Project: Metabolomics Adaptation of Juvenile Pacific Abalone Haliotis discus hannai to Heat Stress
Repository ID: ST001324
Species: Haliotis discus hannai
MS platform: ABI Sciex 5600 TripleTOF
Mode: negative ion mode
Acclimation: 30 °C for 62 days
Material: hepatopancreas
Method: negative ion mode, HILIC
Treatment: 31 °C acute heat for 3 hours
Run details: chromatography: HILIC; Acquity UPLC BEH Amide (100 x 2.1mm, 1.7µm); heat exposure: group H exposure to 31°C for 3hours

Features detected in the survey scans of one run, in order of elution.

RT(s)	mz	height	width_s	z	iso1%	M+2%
213	276.030	1.4e3	3	-	-	-
214	415.161	6.2e3	4	1	14	-
214	457.189	2.3e3	4	-	-	-
214	163.069	1.8e3	7	-	-	-
214	430.170	1.6e3	4	-	-	-
215	273.159	4.6e3	3	-	-	-
215	699.350	3.5e3	4	1	36	-
215	638.361	2.5e3	4	-	-	-
215	333.166	2.2e3	3	-	-	-
215	566.276	1.7e3	4	1	37	-
215	460.218	1.7e3	5	1	25	-
215	434.247	5.5e3	3	1	25	-
215	231.029	3.7e3	3	-	-	-
215	611.338	1.7e3	3	-	-	-
216	283.121	6.5e3	4	-	-	-
216	247.143	6.1e3	4	1	14	-
216	310.140	3.1e3	4	-	-	-
217	564.266	1.7e3	4	1	32	-
217	280.112	1.7e3	3	1	13	-
218	300.172	1.1e4	3	-	-	-
218	558.296	5.3e3	4	-	-	-
218	235.120	2.0e3	3	-	-	-
218	614.349	1.5e3	6	-	-	-
218	247.026	1.6e4	5	1	8	-
218	221.023	7.7e3	3	1	11	-
218	277.039	7.0e3	4	1	10	-
218	171.022	4.6e3	10	-	-	-
218	307.050	4.1e3	3	1	16	-
218	625.369	3.6e3	3	-	-	-
218	115.026	3.3e3	4	-	-	-
218	261.060	2.9e3	5	1	26	-
218	291.071	2.9e3	3	-	-	-
218	184.016	1.8e3	7	-	-	-
219	647.356	4.2e3	2	-	-	-
219	623.353	2.3e3	6	-	-	-
219	411.244	1.8e3	4	-	-	-
219	330.182	1.5e3	4	-	-	-
220	407.002	4.7e3	6	1	14	14
220	454.191	4.2e3	4	1	18	-
220	575.345	3.3e3	4	-	-	-
